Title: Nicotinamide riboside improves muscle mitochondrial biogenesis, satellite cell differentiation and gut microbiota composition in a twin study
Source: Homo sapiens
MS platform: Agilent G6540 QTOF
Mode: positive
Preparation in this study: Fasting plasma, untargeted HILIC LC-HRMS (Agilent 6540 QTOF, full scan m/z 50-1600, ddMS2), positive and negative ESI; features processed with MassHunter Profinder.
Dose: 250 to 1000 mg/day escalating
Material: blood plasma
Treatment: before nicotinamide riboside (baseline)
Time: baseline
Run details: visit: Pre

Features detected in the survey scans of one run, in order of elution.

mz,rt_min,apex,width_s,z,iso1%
213.144,0.27,6.2e2,13,-,-
172.096,0.27,5.2e2,13,-,-
432.284,0.27,4.5e2,4,-,-
344.231,0.27,4.1e2,7,-,-
227.173,0.28,1.7e3,12,-,-
300.201,0.28,6.2e2,4,-,-
202.180,0.28,6.0e2,3,-,-
341.131,0.28,4.8e2,10,-,-
309.300,0.29,8.4e2,5,-,-
372.272,0.29,6.6e2,8,-,-
290.104,0.29,5.2e2,4,-,-
251.186,0.29,5.2e2,8,-,-
193.140,0.29,5.1e2,3,-,-
396.330,0.29,3.8e2,12,-,-
199.131,0.30,1.2e3,10,-,-
337.328,0.30,5.6e2,7,-,-
601.477,0.30,5.3e2,6,-,-
107.069,0.31,5.0e2,7,-,-
484.403,0.31,5.0e2,6,-,-
110.059,0.31,4.6e2,4,-,-
200.128,0.31,4.5e2,6,-,-
185.128,0.31,4.4e2,13,-,-
294.251,0.31,4.1e2,15,-,-
150.075,0.31,3.8e2,9,-,-
176.143,0.32,8.1e2,4,-,-
566.570,0.32,4.3e2,7,-,-
207.161,0.33,3.9e2,6,-,-
337.325,0.34,7.4e2,5,-,-
237.232,0.34,6.8e2,12,-,-
137.071,0.34,5.3e2,10,-,-
111.092,0.34,5.2e2,5,-,-
147.055,0.34,4.4e2,10,-,-
716.551,0.34,3.9e2,4,-,-
340.259,0.36,4.8e2,9,-,-
283.173,0.36,4.5e2,7,-,-
193.144,0.36,4.5e2,7,-,-
454.371,0.37,5.7e2,9,-,-
59.060,0.37,5.1e2,10,-,-
672.521,0.38,4.8e2,5,-,-
226.122,0.38,4.8e2,4,-,-
319.285,0.38,4.6e2,3,-,-
89.060,0.38,4.5e2,5,-,-
200.164,0.38,4.2e2,9,-,-
472.376,0.38,4.2e2,11,-,-
244.262,0.38,4.2e2,4,-,-
167.116,0.38,3.8e2,4,-,-
195.149,0.39,1.4e3,4,-,-
428.380,0.39,7.1e2,4,-,-
243.207,0.39,7.0e2,6,-,-
262.253,0.39,6.8e2,21,-,-
209.163,0.40,5.0e2,7,-,-
156.112,0.40,5.0e2,6,-,-
440.382,0.41,5.4e2,8,-,-
419.315,0.44,2.0e3,2,-,-
615.495,0.44,1.7e3,2,-,-
312.326,0.45,2.3e3,6,-,-
385.348,0.45,1.9e3,2,-,-
610.323,0.46,1.9e3,3,-,-
618.329,0.46,1.8e3,5,-,-
501.395,0.46,1.8e3,3,-,-
409.372,0.46,1.7e3,15,-,-
529.425,0.46,1.7e3,6,-,-
447.344,0.46,1.4e3,3,-,-
600.316,0.47,2.0e3,2,-,-
465.359,0.47,2.0e3,3,-,-
542.289,0.47,1.9e3,2,-,-
616.462,0.47,1.9e3,3,-,-
453.395,0.47,1.7e3,8,-,-
378.327,0.47,1.2e3,15,-,-
372.346,0.48,2.2e3,2,-,-
293.211,0.48,1.7e3,3,-,-
601.471,0.48,1.5e3,6,-,-
644.494,0.49,1.7e3,2,-,-
527.428,0.49,1.6e3,4,-,-
442.341,0.49,1.6e3,4,-,-
311.221,0.49,1.5e3,4,-,-
226.160,0.50,2.3e3,10,-,-
152.107,0.50,2.0e3,3,-,-
752.378,0.50,2.0e3,6,-,-
563.214,0.50,1.4e3,2,-,-
321.242,0.50,1.4e3,3,-,-
810.412,0.50,1.2e3,5,-,-
492.246,0.50,1.1e3,4,-,-
750.400,0.50,9.5e2,2,-,-
186.149,0.50,9.5e2,3,-,-
638.335,0.51,1.8e3,5,-,-
636.325,0.51,1.6e3,3,-,-
708.344,0.51,1.5e3,2,-,-
883.440,0.51,9.1e2,6,-,-
391.286,0.52,1.8e3,8,-,-
575.315,0.52,1.6e3,4,-,-
710.359,0.52,1.5e3,3,-,-
940.474,0.52,1.4e3,4,-,-
566.284,0.52,1.1e3,2,-,-
487.336,0.52,8.1e2,4,-,-
227.177,0.53,2.2e3,3,-,-
183.149,0.53,2.2e3,2,-,-
530.281,0.53,2.1e3,6,-,-
884.446,0.53,2.0e3,5,1,40
212.144,0.53,2.0e3,9,-,-
768.398,0.53,1.8e3,3,-,-
319.285,0.53,1.8e3,2,-,-
363.316,0.53,1.7e3,2,-,-
537.535,0.53,1.5e3,10,-,-
1070.536,0.53,1.4e3,4,-,-
840.422,0.53,1.4e3,3,-,-
766.388,0.53,1.2e3,2,-,-
824.403,0.53,9.4e2,3,-,-
540.447,0.54,2.3e3,9,1,41
898.461,0.54,1.9e3,3,1,51
796.397,0.54,1.8e3,5,1,69
926.457,0.54,1.7e3,5,1,69
475.218,0.54,1.6e3,2,-,-
1012.498,0.54,1.6e3,4,-,-
504.320,0.54,1.5e3,3,-,-
882.435,0.54,1.5e3,5,-,-
148.112,0.54,1.3e3,10,-,-
896.451,0.54,1.3e3,3,-,-
152.070,0.54,1.3e3,4,-,-
559.276,0.54,1.2e3,2,-,-
968.473,0.54,1.1e3,2,-,-
489.234,0.54,1.1e3,2,-,-
1028.524,0.55,2.0e3,2,1,42
307.202,0.55,2.0e3,2,-,-
439.382,0.55,1.7e3,10,-,-
1014.507,0.55,1.6e3,6,-,-
364.306,0.55,1.5e3,6,-,-
428.335,0.55,1.5e3,8,-,-
970.483,0.55,1.3e3,2,-,-
1200.600,0.55,1.2e3,3,-,-
726.386,0.55,1.2e3,2,-,-
128.107,0.55,1.1e3,4,-,-
856.452,0.55,1.1e3,2,-,-
1026.509,0.55,1.1e3,3,-,-
230.176,0.55,1.1e3,5,-,-
199.130,0.55,9.8e2,10,-,-
242.174,0.55,8.2e2,4,-,-
1156.571,0.55,7.6e2,3,-,-
868.426,0.55,7.3e2,7,-,-
956.474,0.55,7.1e2,7,-,-
607.294,0.56,1.8e3,4,-,-
59.060,0.56,1.7e3,8,-,-
518.359,0.56,1.6e3,2,-,-
527.435,0.56,1.4e3,9,-,-
1158.587,0.56,1.4e3,4,-,-
1100.547,0.56,1.2e3,3,-,-
1056.523,0.56,1.2e3,5,-,-
677.303,0.56,1.2e3,4,-,-
199.127,0.56,1.1e3,7,-,-
150.127,0.56,1.1e3,11,-,-
642.330,0.56,1.1e3,3,-,-
203.064,0.56,9.5e2,9,-,-
1142.560,0.56,9.0e2,8,1,61
1145.573,0.56,7.5e2,2,-,-
707.492,0.56,6.5e2,7,-,-
1086.531,0.56,5.3e2,3,-,-
146.063,0.57,1.7e3,4,-,-
170.120,0.57,1.2e3,6,-,-
172.133,0.57,1.1e3,9,-,-
986.513,0.57,1.0e3,2,-,-
601.473,0.57,8.9e2,4,-,-
216.160,0.57,8.4e2,7,-,-
615.486,0.57,7.3e2,42,-,-
1272.623,0.57,7.3e2,6,-,-
195.185,0.57,6.9e2,7,-,-
861.421,0.57,6.4e2,4,-,-
271.205,0.58,2.3e3,2,-,-
243.288,0.58,1.3e3,12,-,-
143.118,0.58,1.1e3,6,-,-
378.322,0.58,8.8e2,6,-,-
1274.634,0.58,7.2e2,2,-,-
337.144,0.58,7.1e2,6,-,-
984.500,0.58,6.4e2,2,-,-
532.295,0.59,1.5e3,2,-,-
237.125,0.59,1.4e3,2,-,-
414.301,0.59,1.4e3,2,-,-
1116.575,0.59,9.3e2,2,-,-
352.322,0.59,7.6e2,4,-,-
934.477,0.59,5.5e2,4,-,-
582.246,0.60,1.6e3,4,-,-
162.128,0.60,1.2e3,11,-,-
331.130,0.60,1.1e3,3,-,-
239.149,0.60,9.8e2,30,-,-
213.196,0.60,5.7e2,4,-,-
153.135,0.60,4.6e2,4,-,-
451.426,0.61,1.7e3,4,-,-
195.148,0.61,1.0e3,9,-,-
243.135,0.61,8.2e2,4,-,-
372.274,0.61,7.1e2,7,-,-
1086.542,0.61,5.8e2,4,-,-
631.242,0.62,1.8e3,2,-,-
182.190,0.62,1.6e3,2,-,-
137.071,0.62,1.4e3,3,-,-
185.128,0.62,1.0e3,3,-,-
538.537,0.62,8.1e2,9,-,-
363.310,0.62,8.0e2,6,-,-
223.117,0.62,7.5e2,3,-,-
322.285,0.62,7.4e2,9,-,-
316.321,0.62,6.6e2,6,-,-
422.347,0.62,6.3e2,4,-,-
